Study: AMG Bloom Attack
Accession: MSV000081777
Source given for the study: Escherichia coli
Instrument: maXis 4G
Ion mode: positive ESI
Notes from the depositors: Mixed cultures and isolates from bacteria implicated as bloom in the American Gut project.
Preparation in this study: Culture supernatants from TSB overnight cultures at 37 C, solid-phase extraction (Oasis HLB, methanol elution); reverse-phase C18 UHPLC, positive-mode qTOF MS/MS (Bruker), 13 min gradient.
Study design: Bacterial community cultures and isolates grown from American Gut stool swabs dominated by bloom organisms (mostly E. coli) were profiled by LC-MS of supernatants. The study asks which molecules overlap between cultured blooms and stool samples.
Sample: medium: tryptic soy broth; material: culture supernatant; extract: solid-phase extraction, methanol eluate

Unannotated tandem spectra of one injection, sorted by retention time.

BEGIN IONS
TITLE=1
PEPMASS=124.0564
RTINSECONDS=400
90.969 47
106.052 63
107.036 149
116.943 55
124.056 999
END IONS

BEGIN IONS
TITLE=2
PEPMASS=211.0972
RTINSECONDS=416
83.069 38
86.080 233
121.941 49
138.101 42
142.965 18
148.931 33
153.030 38
154.045 100
183.117 28
211.097 999
END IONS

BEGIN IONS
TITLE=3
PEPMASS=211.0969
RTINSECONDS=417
86.041 50
86.077 155
98.037 42
111.056 42
133.039 59
154.041 127
154.946 56
166.082 28
183.107 97
211.098 999
END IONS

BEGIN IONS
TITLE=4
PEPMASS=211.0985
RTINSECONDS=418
82.047 43
86.078 280
87.076 41
98.029 46
111.052 66
124.916 55
125.037 41
139.106 41
152.060 75
154.046 25
183.111 57
194.084 55
211.099 999
END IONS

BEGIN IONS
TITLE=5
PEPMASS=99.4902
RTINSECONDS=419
87.985 239
96.989 999
97.129 55
99.487 156
END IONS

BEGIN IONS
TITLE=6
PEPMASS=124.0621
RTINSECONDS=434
83.042 63
106.056 131
107.037 57
115.939 68
116.951 106
124.061 999
END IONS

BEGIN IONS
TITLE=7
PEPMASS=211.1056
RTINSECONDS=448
85.022 54
86.082 142
114.082 78
136.074 43
152.063 48
153.999 59
155.123 51
168.109 56
177.050 48
183.116 163
211.106 999
END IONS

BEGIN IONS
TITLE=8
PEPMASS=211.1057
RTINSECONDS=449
86.081 146
89.038 68
98.039 61
122.063 42
145.048 47
150.073 36
151.061 47
154.045 38
166.096 59
183.128 38
193.109 49
194.107 47
209.087 34
211.106 999
END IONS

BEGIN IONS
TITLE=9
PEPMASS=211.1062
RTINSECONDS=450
86.081 546
110.038 46
119.037 118
139.100 88
150.040 92
153.077 105
154.047 118
166.095 97
169.056 139
171.052 130
183.115 134
186.075 80
211.107 999
END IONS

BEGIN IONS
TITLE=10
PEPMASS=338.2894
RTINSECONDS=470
81.060 80
83.073 139
85.090 94
95.072 103
97.085 250
100.059 168
109.081 106
111.099 155
114.069 142
123.098 93
128.086 124
135.093 143
142.100 96
153.102 83
156.113 116
170.125 87
184.142 90
303.262 201
304.260 79
321.265 505
322.276 124
338.290 999
END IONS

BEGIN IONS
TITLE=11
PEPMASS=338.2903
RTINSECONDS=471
81.057 75
83.073 124
85.089 71
95.070 59
97.050 92
97.084 163
109.085 72
114.075 66
123.101 63
128.086 85
135.096 78
139.128 59
149.111 101
184.140 61
198.154 59
240.198 59
268.220 54
296.249 69
303.255 152
304.260 86
321.266 257
338.291 999
END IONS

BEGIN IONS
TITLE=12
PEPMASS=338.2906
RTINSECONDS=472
81.055 69
83.074 82
85.089 107
95.073 132
97.086 286
109.086 79
111.098 69
114.073 68
121.083 64
125.078 66
128.084 97
135.097 177
142.099 148
156.114 78
163.120 73
167.121 119
170.128 76
177.134 64
268.218 64
303.259 183
321.268 418
338.292 999
END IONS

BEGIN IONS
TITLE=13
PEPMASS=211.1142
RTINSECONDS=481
86.082 209
114.075 29
127.065 48
155.063 46
165.112 44
170.171 48
183.128 167
185.141 44
192.073 48
211.115 999
END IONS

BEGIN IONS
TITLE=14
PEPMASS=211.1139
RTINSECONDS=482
86.081 170
91.041 66
126.062 69
185.120 61
195.048 46
208.036 51
211.113 999
END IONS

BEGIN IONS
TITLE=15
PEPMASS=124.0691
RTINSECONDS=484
83.049 24
84.044 22
95.028 23
115.955 25
124.068 999
END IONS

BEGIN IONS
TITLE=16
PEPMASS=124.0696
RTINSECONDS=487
80.041 23
97.063 21
124.069 999
END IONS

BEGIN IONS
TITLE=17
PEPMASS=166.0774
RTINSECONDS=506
83.046 102
103.045 121
105.061 80
120.067 856
124.073 999
124.117 48
125.051 110
126.120 48
142.945 62
148.063 88
166.080 633
END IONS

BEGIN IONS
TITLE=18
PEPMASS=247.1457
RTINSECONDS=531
80.945 89
82.939 63
116.963 104
124.075 999
124.941 92
125.076 126
134.971 67
148.072 52
163.958 48
165.096 67
244.771 59
247.149 96
END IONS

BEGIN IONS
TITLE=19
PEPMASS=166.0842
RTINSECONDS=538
83.048 74
84.041 97
85.032 79
93.037 61
107.053 87
120.076 63
123.083 40
123.102 74
124.053 124
124.078 999
125.060 84
148.082 69
149.069 105
166.087 820
END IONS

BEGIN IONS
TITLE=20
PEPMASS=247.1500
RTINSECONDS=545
83.055 107
124.079 999
148.078 99
178.053 111
189.008 73
199.979 146
230.873 193
END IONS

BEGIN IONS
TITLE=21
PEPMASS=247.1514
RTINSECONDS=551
80.943 195
115.025 95
121.067 124
123.943 87
124.079 999
124.900 62
128.025 91
135.964 108
137.979 46
149.110 100
150.083 91
150.962 66
151.101 149
165.102 54
181.966 199
189.099 75
199.979 54
END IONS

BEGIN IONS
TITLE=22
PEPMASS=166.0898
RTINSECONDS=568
83.050 86
84.043 289
103.045 90
120.074 386
124.082 999
125.056 72
125.087 93
131.049 48
148.086 124
149.046 93
149.112 90
166.089 579
END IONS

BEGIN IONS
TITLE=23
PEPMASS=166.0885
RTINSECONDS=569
80.944 96
84.046 330
107.045 92
120.073 458
121.063 119
124.080 852
125.073 160
148.079 82
149.027 73
150.094 105
166.089 999
END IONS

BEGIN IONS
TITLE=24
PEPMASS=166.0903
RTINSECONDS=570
120.076 435
121.075 56
123.057 70
123.089 74
124.081 999
125.083 165
131.048 67
141.943 81
148.078 53
149.100 74
163.959 77
166.090 883
END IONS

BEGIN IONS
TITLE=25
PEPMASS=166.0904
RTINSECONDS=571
104.055 66
120.077 79
124.081 999
124.154 76
125.087 123
134.898 38
136.959 114
148.081 63
166.090 443
END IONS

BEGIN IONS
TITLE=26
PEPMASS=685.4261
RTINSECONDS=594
158.967 8
184.890 6
208.906 6
227.025 7
253.055 7
308.107 6
311.854 7
327.073 13
411.999 7
439.201 6
440.199 28
495.250 8
495.278 8
497.244 9
497.291 12
584.469 6
608.387 7
664.453 10
665.453 13
670.975 12
681.598 6
685.428 999
END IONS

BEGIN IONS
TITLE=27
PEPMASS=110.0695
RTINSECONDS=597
99.513 135
107.008 107
110.069 999
END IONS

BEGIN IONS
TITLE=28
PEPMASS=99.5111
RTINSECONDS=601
74.936 27
78.995 68
79.995 41
83.997 38
88.004 441
89.948 27
96.009 38
97.009 999
98.007 97
END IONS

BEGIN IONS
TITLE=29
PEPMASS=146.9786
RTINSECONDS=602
87.936 71
92.946 104
92.961 51
97.010 71
104.950 96
105.951 104
115.963 65
116.941 65
116.954 62
116.967 96
117.957 121
118.966 378
119.968 161
120.966 68
122.934 107
123.965 999
128.953 110
132.933 51
133.957 133
134.960 381
136.926 68
146.979 59
END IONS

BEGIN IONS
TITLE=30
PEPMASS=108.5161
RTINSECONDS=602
79.000 51
79.939 35
86.006 56
87.004 999
88.005 165
92.051 26
94.986 47
95.010 50
96.007 525
97.009 278
98.009 250
105.014 66
106.014 186
END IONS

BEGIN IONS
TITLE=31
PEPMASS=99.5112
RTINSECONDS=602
74.937 28
78.999 60
87.002 47
88.003 248
96.008 150
97.008 999
98.005 123
END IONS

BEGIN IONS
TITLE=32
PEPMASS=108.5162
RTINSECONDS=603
77.002 43
77.998 39
86.006 226
87.003 999
89.999 20
95.012 124
96.008 977
96.117 22
97.008 121
98.012 27
100.014 36
104.016 32
105.012 88
106.014 64
END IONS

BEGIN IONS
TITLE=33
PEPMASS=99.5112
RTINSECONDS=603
74.937 52
79.000 59
81.923 29
87.004 258
88.003 320
88.036 49
90.946 26
92.950 81
93.956 22
96.008 486
97.008 999
98.005 112
END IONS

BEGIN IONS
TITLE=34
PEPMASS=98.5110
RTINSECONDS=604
74.937 22
78.000 67
84.002 27
86.006 86
86.983 40
87.003 750
87.119 68
88.004 140
89.062 32
90.945 36
92.948 24
96.008 999
97.008 181
END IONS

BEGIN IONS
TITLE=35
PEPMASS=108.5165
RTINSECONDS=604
78.000 84
82.997 49
86.006 115
87.003 999
88.005 24
88.022 25
90.946 22
95.011 154
96.008 869
97.010 39
97.030 24
99.933 21
105.011 181
106.016 48
END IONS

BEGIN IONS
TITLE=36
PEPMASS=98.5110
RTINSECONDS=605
77.999 65
82.997 44
86.003 62
87.003 927
88.004 53
95.009 106
96.009 999
97.011 125
END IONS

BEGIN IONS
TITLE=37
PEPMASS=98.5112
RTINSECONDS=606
77.998 49
82.990 27
86.004 65
87.003 951
90.949 67
95.010 44
96.009 999
97.011 63
END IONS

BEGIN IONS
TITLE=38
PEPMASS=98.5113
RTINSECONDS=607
77.995 41
86.004 94
87.004 847
88.004 67
88.951 28
90.946 34
91.123 23
92.973 21
95.002 20
96.009 999
97.006 28
END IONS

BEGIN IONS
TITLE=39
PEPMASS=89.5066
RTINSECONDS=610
77.001 39
77.997 33
86.005 47
87.004 999
END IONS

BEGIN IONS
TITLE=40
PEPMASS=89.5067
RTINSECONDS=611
77.998 47
86.006 49
87.003 999
88.005 22
END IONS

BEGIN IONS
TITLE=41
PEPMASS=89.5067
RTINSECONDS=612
77.999 52
86.006 53
87.004 999
END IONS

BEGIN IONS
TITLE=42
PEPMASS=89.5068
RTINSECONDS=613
77.999 71
86.007 39
87.004 999
END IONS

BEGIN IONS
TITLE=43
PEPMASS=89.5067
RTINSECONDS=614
77.998 50
86.005 34
87.004 999
87.043 25
END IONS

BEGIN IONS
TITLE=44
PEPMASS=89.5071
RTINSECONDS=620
82.997 23
86.006 90
87.004 999
END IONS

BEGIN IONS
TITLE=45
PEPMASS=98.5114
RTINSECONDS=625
77.997 79
85.996 49
87.004 799
88.005 52
90.948 60
96.009 999
97.009 124
END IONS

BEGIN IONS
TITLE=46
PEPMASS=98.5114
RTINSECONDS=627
87.004 689
88.005 72
90.946 235
96.008 999
97.010 94
END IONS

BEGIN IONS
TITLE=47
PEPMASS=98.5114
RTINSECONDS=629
87.003 999
87.110 121
96.009 793
END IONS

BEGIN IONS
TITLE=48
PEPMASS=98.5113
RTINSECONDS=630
87.004 708
88.006 109
88.950 49
90.946 114
96.010 999
END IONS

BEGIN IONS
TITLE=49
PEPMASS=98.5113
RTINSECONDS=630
77.999 92
87.004 999
88.006 68
90.951 90
96.008 681
97.006 68
END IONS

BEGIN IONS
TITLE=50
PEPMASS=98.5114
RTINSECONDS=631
80.046 64
86.001 79
87.005 811
88.868 45
90.947 73
96.009 999
97.009 176
END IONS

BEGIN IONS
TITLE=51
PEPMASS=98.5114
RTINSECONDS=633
86.019 64
87.005 785
96.009 999
97.008 232
END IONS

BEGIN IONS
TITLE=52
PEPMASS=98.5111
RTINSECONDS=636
86.006 139
87.004 999
96.009 902
97.010 73
END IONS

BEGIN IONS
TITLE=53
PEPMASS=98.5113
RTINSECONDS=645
77.008 195
87.003 999
90.946 216
96.009 423
END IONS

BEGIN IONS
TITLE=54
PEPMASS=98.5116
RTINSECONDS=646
86.006 250
87.004 999
89.002 41
95.015 175
96.008 835
END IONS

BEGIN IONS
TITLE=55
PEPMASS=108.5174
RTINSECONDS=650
74.996 57
77.999 100
86.005 106
87.004 999
92.047 51
95.007 80
96.009 534
105.014 71
END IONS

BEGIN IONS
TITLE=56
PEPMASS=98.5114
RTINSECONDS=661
81.997 61
85.999 95
87.004 999
90.947 37
96.010 564
END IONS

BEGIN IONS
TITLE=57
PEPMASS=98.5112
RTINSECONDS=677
77.990 130
86.983 105
87.004 999
89.001 87
96.008 675
END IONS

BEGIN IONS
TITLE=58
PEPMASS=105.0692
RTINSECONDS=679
87.906 102
105.070 999
END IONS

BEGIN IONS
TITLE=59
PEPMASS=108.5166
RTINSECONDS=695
78.001 185
87.004 999
90.905 92
95.008 173
96.008 399
105.013 393
END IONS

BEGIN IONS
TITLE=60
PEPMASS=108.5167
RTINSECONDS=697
87.003 999
95.008 195
96.009 661
END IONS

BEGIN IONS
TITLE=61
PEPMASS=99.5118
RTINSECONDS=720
87.005 165
88.001 233
96.008 148
97.010 999
98.003 189
END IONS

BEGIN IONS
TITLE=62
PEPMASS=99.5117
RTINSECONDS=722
74.935 44
88.002 213
97.009 999
98.008 78
END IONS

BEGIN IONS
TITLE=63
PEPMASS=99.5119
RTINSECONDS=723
79.003 84
79.996 75
88.003 163
94.941 41
96.011 145
97.008 999
98.007 204
END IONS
